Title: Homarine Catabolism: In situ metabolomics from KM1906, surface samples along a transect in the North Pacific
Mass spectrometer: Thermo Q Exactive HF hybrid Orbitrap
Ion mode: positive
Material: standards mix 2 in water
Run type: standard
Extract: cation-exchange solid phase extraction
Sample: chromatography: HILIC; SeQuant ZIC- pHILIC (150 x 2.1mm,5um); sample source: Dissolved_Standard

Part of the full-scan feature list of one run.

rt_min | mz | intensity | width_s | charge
2.90 | 180.102 | 2.4e4 | 9 | -
2.91 | 425.268 | 3.1e4 | 5 | -
2.91 | 90.056 | 2.7e4 | 14 | -
2.91 | 312.041 | 2.7e4 | 5 | -
2.93 | 97.065 | 3.0e4 | 32 | -
2.93 | 400.993 | 2.6e4 | 13 | -
2.94 | 171.102 | 3.0e4 | 7 | -
2.94 | 258.207 | 2.7e4 | 9 | -
2.94 | 105.070 | 2.5e4 | 13 | -
2.96 | 439.353 | 3.9e4 | 15 | -
2.96 | 117.066 | 2.9e4 | 5 | -
2.97 | 60.058 | 3.3e4 | 5 | -
2.97 | 105.034 | 3.2e4 | 29 | -
2.97 | 193.159 | 2.6e4 | 11 | -
2.99 | 98.061 | 3.4e4 | 9 | -
2.99 | 171.014 | 3.3e4 | 15 | -
2.99 | 121.102 | 2.7e4 | 11 | -
2.99 | 384.979 | 2.7e4 | 10 | -
2.99 | 127.112 | 2.6e4 | 12 | -
3.00 | 184.181 | 3.1e4 | 30 | -
3.00 | 420.333 | 3.0e4 | 18 | -
3.00 | 213.185 | 2.4e4 | 8 | -
3.02 | 89.071 | 4.0e4 | 32 | -
3.02 | 107.086 | 3.4e4 | 7 | -
3.02 | 286.213 | 3.3e4 | 25 | -
3.02 | 168.069 | 3.2e4 | 27 | -
3.02 | 252.145 | 3.1e4 | 9 | -
3.02 | 150.113 | 2.4e4 | 12 | -
3.03 | 127.051 | 9.2e4 | 26 | -
3.03 | 161.096 | 6.0e4 | 57 | -
3.03 | 182.166 | 5.7e4 | 43 | -
3.03 | 189.114 | 5.5e4 | 35 | -
3.03 | 204.123 | 5.5e4 | 14 | -
3.03 | 144.139 | 3.4e4 | 32 | -
3.03 | 122.060 | 2.8e4 | 14 | -
3.05 | 236.114 | 4.3e4 | 8 | -
3.05 | 228.233 | 3.9e4 | 38 | -
3.05 | 139.050 | 3.5e4 | 27 | -
3.06 | 520.356 | 1.4e5 | 30 | -
3.06 | 419.316 | 6.1e4 | 15 | -
3.06 | 402.177 | 5.1e4 | 5 | -
3.06 | 454.373 | 4.9e4 | 5 | -
3.06 | 159.065 | 4.6e4 | 26 | -
3.06 | 191.111 | 3.3e4 | 15 | -
3.08 | 340.268 | 7.9e4 | 56 | -
3.08 | 233.099 | 5.3e4 | 6 | -
3.08 | 354.052 | 3.9e4 | 26 | -
3.08 | 261.243 | 3.8e4 | 21 | -
3.08 | 234.919 | 3.6e4 | 14 | -
3.08 | 236.074 | 3.3e4 | 32 | -
3.08 | 211.097 | 2.9e4 | 6 | -
3.08 | 114.055 | 2.5e4 | 9 | -
3.09 | 81.045 | 1.5e5 | 390 | -
3.09 | 180.138 | 8.6e4 | 22 | -
3.09 | 233.112 | 4.4e4 | 15 | -
3.09 | 230.175 | 4.1e4 | 33 | -
3.09 | 399.251 | 2.5e4 | 6 | -
3.11 | 186.947 | 1.6e5 | 20 | -
3.11 | 209.013 | 1.2e5 | 65 | -
3.11 | 285.201 | 5.0e4 | 22 | -
3.11 | 357.968 | 4.1e4 | 11 | -
3.11 | 208.170 | 3.6e4 | 23 | -
3.11 | 239.149 | 3.1e4 | 14 | -
3.11 | 77.039 | 3.0e4 | 14 | -
3.13 | 360.181 | 5.9e4 | 23 | -
3.13 | 475.298 | 5.8e4 | 41 | -
3.13 | 420.133 | 5.1e4 | 10 | -
3.14 | 93.041 | 7.2e4 | 16 | -
3.15 | 521.360 | 5.7e4 | 13 | -
3.15 | 101.071 | 4.7e4 | 4 | -
3.15 | 464.374 | 4.6e4 | 33 | -
3.15 | 373.981 | 4.4e4 | 6 | -
3.17 | 262.165 | 6.6e4 | 13 | -
3.17 | 208.935 | 6.4e4 | 9 | -
3.17 | 181.015 | 6.2e4 | 49 | -
3.17 | 185.173 | 5.3e4 | 10 | -
3.17 | 60.058 | 4.5e4 | 11 | -
3.19 | 105.055 | 1.7e5 | 16 | -
3.19 | 493.328 | 5.7e4 | 25 | -
3.19 | 398.994 | 5.5e4 | 53 | -
3.20 | 343.154 | 7.4e4 | 23 | -
3.20 | 312.230 | 6.5e4 | 22 | -
3.20 | 73.066 | 5.2e4 | 13 | -
3.20 | 79.042 | 4.8e4 | 9 | -
3.20 | 227.176 | 4.6e4 | 16 | -
3.22 | 220.134 | 8.4e4 | 60 | -
3.22 | 549.129 | 6.8e4 | 15 | -
3.23 | 176.092 | 1.2e5 | 53 | -
3.23 | 194.998 | 9.8e4 | 19 | -
3.23 | 141.984 | 8.7e4 | 45 | -
3.23 | 324.077 | 8.0e4 | 60 | -
3.23 | 229.200 | 6.0e4 | 63 | -
3.26 | 94.041 | 8.0e4 | 31 | -
3.28 | 178.986 | 1.8e5 | 379 | -
3.28 | 208.128 | 8.5e4 | 190 | -
3.29 | 149.601 | 1.3e5 | 25 | -
3.29 | 458.112 | 1.1e5 | 20 | -
3.29 | 186.952 | 8.5e4 | 17 | -
3.31 | 144.081 | 1.6e5 | 30 | -
3.31 | 445.117 | 1.4e5 | 19 | -
3.31 | 135.054 | 1.1e5 | 27 | -
3.31 | 98.985 | 7.8e4 | 7 | -
3.31 | 136.022 | 7.5e4 | 10 | -
3.31 | 419.316 | 6.4e4 | 9 | -
3.32 | 380.192 | 1.5e5 | 136 | -
3.32 | 156.991 | 1.2e5 | 277 | -
3.32 | 227.301 | 1.2e5 | 18 | -
3.34 | 123.067 | 1.5e5 | 24 | -
3.34 | 108.043 | 1.1e5 | 16 | -
3.34 | 150.556 | 1.0e5 | 16 | -
3.34 | 166.680 | 6.5e4 | 9 | -
3.36 | 126.044 | 1.8e5 | 39 | -
3.36 | 253.026 | 1.4e5 | 24 | -
3.36 | 91.030 | 1.3e5 | 237 | -
3.36 | 164.971 | 9.7e4 | 18 | -
3.36 | 424.264 | 9.4e4 | 35 | -
3.36 | 123.092 | 9.4e4 | 18 | -
3.36 | 123.906 | 5.6e4 | 8 | -
3.37 | 220.133 | 9.9e4 | 370 | -
3.37 | 272.970 | 8.9e4 | 22 | -
3.37 | 180.982 | 8.3e4 | 21 | -
3.37 | 128.071 | 5.9e4 | 7 | -
3.39 | 152.078 | 1.7e5 | 22 | -
3.40 | 174.055 | 1.4e5 | 37 | -
3.40 | 368.425 | 1.1e5 | 32 | -
3.40 | 255.024 | 8.8e4 | 17 | -
3.40 | 105.045 | 7.6e4 | 32 | -
3.40 | 367.095 | 7.0e4 | 7 | -
3.40 | 77.039 | 6.6e4 | 22 | -
3.41 | 104.058 | 9.9e4 | 29 | -
3.43 | 141.984 | 8.2e4 | 15 | -
3.43 | 62.983 | 7.3e4 | 20 | -
3.43 | 73.066 | 6.4e4 | 9 | -
3.45 | 119.036 | 1.7e5 | 31 | -
3.45 | 60.065 | 1.3e5 | 27 | -
3.45 | 151.012 | 7.5e4 | 34 | -
3.46 | 125.037 | 1.5e5 | 38 | -
3.46 | 91.042 | 6.7e4 | 37 | -
3.46 | 398.994 | 5.7e4 | 8 | -
3.48 | 150.556 | 1.1e5 | 6 | -
3.48 | 203.140 | 7.4e4 | 9 | -
3.48 | 102.047 | 7.1e4 | 8 | -
3.49 | 241.155 | 1.4e5 | 129 | -
3.49 | 119.061 | 1.0e5 | 31 | -
3.51 | 453.369 | 1.3e5 | 220 | -
3.54 | 227.299 | 9.1e4 | 13 | -
3.55 | 111.056 | 5.9e4 | 18 | -
3.57 | 114.111 | 6.2e4 | 139 | -
3.58 | 128.954 | 1.5e5 | 26 | -
3.58 | 271.274 | 9.8e4 | 6 | -
3.58 | 86.097 | 5.9e4 | 19 | -
3.58 | 67.042 | 5.6e4 | 15 | -
3.60 | 547.148 | 1.8e5 | 32 | -
3.60 | 80.050 | 1.8e5 | 86 | -
3.60 | 492.325 | 1.6e5 | 207 | -
3.60 | 259.148 | 1.5e5 | 33 | -
3.60 | 274.274 | 1.4e5 | 339 | -
3.60 | 96.045 | 1.1e5 | 32 | -
3.60 | 126.046 | 1.1e5 | 6 | -
3.60 | 463.198 | 9.9e4 | 37 | -
3.60 | 388.212 | 9.6e4 | 38 | -
3.60 | 208.128 | 9.0e4 | 18 | -
3.60 | 340.268 | 8.3e4 | 11 | -
3.60 | 98.097 | 7.0e4 | 34 | -
3.60 | 135.102 | 6.7e4 | 20 | -
3.60 | 116.071 | 5.9e4 | 56 | -
3.60 | 419.316 | 5.7e4 | 19 | -
3.62 | 154.086 | 1.4e5 | 37 | -
3.62 | 210.059 | 1.2e5 | 18 | -
3.62 | 194.998 | 9.6e4 | 185 | -
3.62 | 97.040 | 7.8e4 | 19 | -
3.62 | 99.056 | 7.2e4 | 12 | -
3.62 | 214.180 | 5.3e4 | 20 | -
3.62 | 384.359 | 5.2e4 | 13 | -
3.62 | 465.193 | 4.6e4 | 17 | -
3.63 | 502.090 | 1.6e5 | 25 | -
3.63 | 126.092 | 1.2e5 | 27 | -
3.63 | 141.139 | 7.5e4 | 16 | -
3.63 | 227.175 | 4.7e4 | 7 | -
3.63 | 99.092 | 4.3e4 | 12 | -
3.65 | 274.092 | 9.0e4 | 16 | -
3.65 | 128.071 | 5.7e4 | 12 | -
3.65 | 226.054 | 5.2e4 | 28 | -
3.65 | 123.980 | 3.6e4 | 5 | -
3.66 | 110.072 | 5.0e4 | 7 | -
3.66 | 89.060 | 3.6e4 | 21 | -
3.68 | 93.041 | 8.4e4 | 52 | -
3.68 | 95.019 | 4.4e4 | 115 | -
3.68 | 185.173 | 3.8e4 | 44 | -
3.69 | 130.065 | 7.2e4 | 23 | -
3.69 | 189.114 | 6.2e4 | 8 | -
3.69 | 493.328 | 5.7e4 | 13 | -
3.69 | 109.051 | 5.0e4 | 8 | -
3.69 | 344.317 | 4.1e4 | 16 | -
3.69 | 192.066 | 3.4e4 | 20 | -
3.69 | 82.053 | 3.3e4 | 16 | -
3.71 | 158.165 | 4.7e4 | 9 | -
3.71 | 61.049 | 3.7e4 | 52 | -
3.71 | 130.967 | 3.2e4 | 42 | -
3.72 | 464.374 | 6.3e4 | 75 | -
3.72 | 115.964 | 5.8e4 | 11 | -
3.72 | 228.233 | 5.2e4 | 13 | -
3.72 | 229.068 | 5.0e4 | 8 | -
3.72 | 117.103 | 2.7e4 | 65 | -
3.74 | 118.123 | 1.2e5 | 44 | -
3.74 | 182.191 | 4.4e4 | 6 | -
3.74 | 235.138 | 3.5e4 | 21 | -
3.74 | 107.086 | 3.4e4 | 75 | -
3.75 | 165.991 | 6.5e4 | 98 | -
3.75 | 223.977 | 4.5e4 | 24 | -
3.75 | 239.149 | 4.1e4 | 16 | -
3.75 | 158.986 | 4.0e4 | 50 | -
3.75 | 180.102 | 3.3e4 | 54 | -
3.75 | 109.077 | 2.7e4 | 57 | -
3.77 | 166.098 | 1.5e5 | 200 | -
3.77 | 60.065 | 1.1e5 | 55 | -
3.77 | 180.160 | 7.1e4 | 137 | -
3.77 | 272.970 | 5.7e4 | 47 | -
3.77 | 113.035 | 4.6e4 | 22 | -
3.77 | 211.108 | 3.6e4 | 31 | -
3.77 | 122.060 | 3.1e4 | 45 | -
3.78 | 230.248 | 1.3e5 | 51 | -
3.78 | 132.102 | 9.5e4 | 243 | -
3.78 | 180.982 | 6.7e4 | 57 | -
3.78 | 246.243 | 3.1e4 | 38 | -
3.78 | 110.061 | 2.7e4 | 17 | -
3.78 | 167.987 | 2.6e4 | 7 | -
3.80 | 265.004 | 1.1e5 | 141 | -
3.80 | 236.074 | 3.4e4 | 23 | -
3.80 | 216.980 | 3.0e4 | 31 | -
3.80 | 334.311 | 2.5e4 | 21 | -
3.81 | 261.243 | 3.1e4 | 20 | -
3.81 | 188.092 | 2.9e4 | 29 | -
3.81 | 121.029 | 2.6e4 | 6 | -
3.83 | 315.301 | 5.8e4 | 35 | -
3.83 | 146.060 | 3.5e4 | 21 | -
3.83 | 354.052 | 3.5e4 | 49 | -
3.83 | 125.096 | 3.2e4 | 18 | -
3.83 | 84.056 | 2.7e4 | 8 | -
3.83 | 142.004 | 2.6e4 | 17 | -
3.83 | 366.374 | 2.4e4 | 17 | -
3.84 | 148.112 | 3.0e4 | 14 | -
3.84 | 157.142 | 2.8e4 | 8 | -
3.84 | 129.103 | 2.8e4 | 32 | -
3.86 | 60.058 | 3.2e4 | 16 | -
3.88 | 186.953 | 5.8e4 | 44 | -
3.88 | 613.215 | 3.2e4 | 10 | -
3.88 | 726.400 | 2.8e4 | 11 | -
3.89 | 405.156 | 1.4e5 | 10 | -
3.89 | 170.027 | 5.2e4 | 27 | -
3.89 | 407.172 | 2.8e4 | 4 | -
3.89 | 202.964 | 2.6e4 | 6 | -
3.89 | 210.029 | 2.6e4 | 25 | -
3.91 | 181.123 | 2.9e4 | 46 | -
3.91 | 158.118 | 2.5e4 | 16 | -
3.92 | 285.201 | 6.8e4 | 73 | -
3.94 | 199.111 | 1.6e5 | 13 | -
3.94 | 311.131 | 1.4e5 | 17 | -
3.94 | 196.002 | 3.6e4 | 25 | -
3.94 | 167.093 | 3.2e4 | 36 | -
3.94 | 424.363 | 2.8e4 | 20 | -
3.94 | 191.164 | 2.6e4 | 14 | -
3.94 | 215.164 | 2.4e4 | 25 | -
3.95 | 269.035 | 1.6e5 | 152 | -
3.95 | 154.975 | 1.5e5 | 25 | -
3.95 | 384.220 | 8.1e4 | 17 | -
3.95 | 264.979 | 4.0e4 | 18 | -
3.95 | 176.036 | 3.5e4 | 16 | -
3.95 | 191.111 | 3.4e4 | 68 | -
3.95 | 400.993 | 3.1e4 | 10 | -
3.95 | 156.069 | 2.9e4 | 16 | -
3.95 | 288.055 | 2.9e4 | 17 | -
3.95 | 216.160 | 2.5e4 | 9 | -
3.95 | 131.082 | 2.5e4 | 7 | -
3.95 | 196.081 | 2.5e4 | 19 | -
3.97 | 171.102 | 2.5e4 | 38 | -
3.98 | 178.051 | 4.6e4 | 15 | -
4.00 | 286.961 | 9.9e4 | 25 | -
4.00 | 310.037 | 5.1e4 | 27 | -
4.00 | 269.212 | 2.7e4 | 12 | -
4.00 | 358.234 | 2.6e4 | 37 | -
4.00 | 372.184 | 2.6e4 | 13 | -
4.00 | 81.071 | 2.4e4 | 26 | -
4.01 | 416.374 | 2.7e4 | 19 | -
4.03 | 358.184 | 6.0e4 | 16 | -
4.03 | 257.153 | 5.6e4 | 23 | -
4.03 | 196.134 | 3.1e4 | 14 | -
4.03 | 414.195 | 3.0e4 | 16 | -
4.03 | 188.948 | 2.9e4 | 30 | -
4.03 | 149.118 | 2.6e4 | 29 | -
4.06 | 333.113 | 4.6e4 | 19 | -
4.06 | 127.087 | 2.8e4 | 28 | -
4.06 | 146.081 | 2.4e4 | 11 | -
4.09 | 208.021 | 2.7e4 | 12 | -
4.13 | 312.041 | 2.9e4 | 39 | -
4.14 | 229.073 | 3.2e4 | 23 | -
4.14 | 437.375 | 2.5e4 | 19 | -
4.16 | 176.092 | 1.8e5 | 22 | -
4.16 | 341.104 | 1.7e5 | 113 | -
4.19 | 97.065 | 3.7e4 | 100 | -
4.21 | 227.117 | 4.2e4 | 29 | -
4.21 | 158.081 | 2.8e4 | 36 | -
4.22 | 131.071 | 2.8e4 | 59 | -
4.24 | 400.993 | 3.0e4 | 10 | -
4.24 | 135.117 | 2.4e4 | 14 | -
4.25 | 264.160 | 3.0e4 | 13 | -
4.25 | 297.243 | 2.8e4 | 14 | -
4.25 | 681.485 | 2.6e4 | 38 | -
4.25 | 180.175 | 2.6e4 | 15 | -
4.25 | 416.374 | 2.6e4 | 11 | -
4.25 | 155.118 | 2.6e4 | 5 | -
4.27 | 60.058 | 3.2e4 | 12 | -
4.27 | 318.300 | 2.5e4 | 52 | -
4.28 | 112.062 | 1.2e5 | 18 | -
4.28 | 377.146 | 4.5e4 | 45 | -
4.28 | 138.066 | 2.5e4 | 29 | -
4.30 | 289.249 | 1.0e5 | 190 | -
4.30 | 709.517 | 4.2e4 | 37 | -
4.30 | 366.213 | 4.2e4 | 57 | -
4.30 | 245.195 | 3.8e4 | 68 | -
4.30 | 211.170 | 3.7e4 | 54 | -
4.30 | 286.213 | 3.1e4 | 49 | -
4.30 | 120.056 | 2.6e4 | 10 | -
4.30 | 256.166 | 2.6e4 | 19 | -
4.31 | 172.884 | 8.3e4 | 18 | -
4.31 | 219.036 | 5.6e4 | 10 | -
4.34 | 197.129 | 2.5e4 | 5 | -
4.36 | 182.118 | 6.8e4 | 44 | -
4.36 | 413.210 | 3.0e4 | 8 | -
4.36 | 70.041 | 2.7e4 | 7 | -
4.36 | 85.052 | 2.7e4 | 7 | -
4.36 | 144.081 | 2.5e4 | 15 | -
4.36 | 275.175 | 2.5e4 | 8 | -
4.38 | 288.253 | 3.4e4 | 38 | -
4.38 | 68.050 | 3.3e4 | 65 | -
4.38 | 130.050 | 3.0e4 | 14 | -
4.38 | 437.347 | 2.8e4 | 32 | -
4.39 | 227.212 | 4.3e4 | 45 | -
4.39 | 447.348 | 3.2e4 | 31 | -
4.39 | 169.123 | 3.0e4 | 44 | -
4.39 | 65.027 | 2.6e4 | 12 | -
4.39 | 304.248 | 2.5e4 | 15 | -
4.41 | 84.081 | 3.1e4 | 18 | -
4.41 | 239.149 | 2.8e4 | 22 | -
4.41 | 299.259 | 2.8e4 | 44 | -
4.41 | 97.017 | 2.6e4 | 29 | -
4.41 | 253.024 | 2.5e4 | 8 | -
4.42 | 138.049 | 6.8e4 | 20 | -
4.42 | 188.128 | 3.8e4 | 98 | -
4.42 | 290.086 | 2.7e4 | 13 | -
4.42 | 354.100 | 2.6e4 | 7 | -
4.42 | 102.056 | 2.5e4 | 25 | -
4.44 | 210.029 | 3.4e4 | 22 | -
4.44 | 105.070 | 3.0e4 | 37 | -
4.44 | 447.156 | 2.6e4 | 5 | -
4.44 | 90.056 | 2.4e4 | 12 | -
4.45 | 244.084 | 4.7e4 | 50 | -
4.45 | 131.163 | 4.1e4 | 91 | -
4.45 | 334.311 | 4.0e4 | 43 | -
4.45 | 138.092 | 2.8e4 | 25 | -
4.45 | 143.107 | 2.7e4 | 11 | -
4.45 | 158.097 | 2.6e4 | 17 | -
4.47 | 230.175 | 3.8e4 | 53 | -
4.47 | 123.965 | 2.9e4 | 19 | -
4.48 | 708.513 | 6.2e4 | 170 | -
4.48 | 312.230 | 5.0e4 | 61 | -
4.48 | 176.071 | 3.5e4 | 32 | -
4.48 | 153.091 | 2.9e4 | 53 | -
4.48 | 450.056 | 2.6e4 | 17 | -
4.50 | 266.968 | 5.1e4 | 27 | -
4.50 | 185.059 | 4.4e4 | 30 | -
4.50 | 172.123 | 3.9e4 | 34 | -
4.50 | 258.279 | 3.9e4 | 23 | -
4.50 | 366.373 | 3.8e4 | 10 | -
4.50 | 149.117 | 3.6e4 | 25 | -
4.50 | 425.267 | 3.6e4 | 19 | -
4.50 | 167.107 | 3.5e4 | 109 | -
4.50 | 121.102 | 3.0e4 | 4 | -
4.50 | 213.185 | 2.6e4 | 16 | -
4.50 | 369.429 | 2.6e4 | 15 | -
4.50 | 396.395 | 2.4e4 | 5 | -
4.51 | 457.112 | 6.3e4 | 23 | -
4.51 | 125.096 | 4.0e4 | 51 | -
4.51 | 111.081 | 3.9e4 | 29 | -
4.51 | 235.073 | 3.5e4 | 26 | -
4.51 | 140.127 | 3.4e4 | 52 | -
4.51 | 127.087 | 2.9e4 | 16 | -
4.51 | 193.134 | 2.8e4 | 8 | -
4.51 | 139.112 | 2.8e4 | 20 | -
4.51 | 274.113 | 2.6e4 | 6 | -
4.53 | 563.143 | 1.6e5 | 37 | -
4.53 | 379.022 | 6.3e4 | 28 | -
4.53 | 258.149 | 6.0e4 | 29 | -
4.53 | 193.159 | 3.3e4 | 45 | -
4.53 | 122.060 | 3.1e4 | 57 | -
4.54 | 269.248 | 5.1e4 | 36 | -
4.54 | 162.055 | 4.9e4 | 40 | -
4.54 | 166.050 | 3.5e4 | 69 | -
4.54 | 125.082 | 3.3e4 | 44 | -
4.54 | 127.076 | 3.0e4 | 48 | -
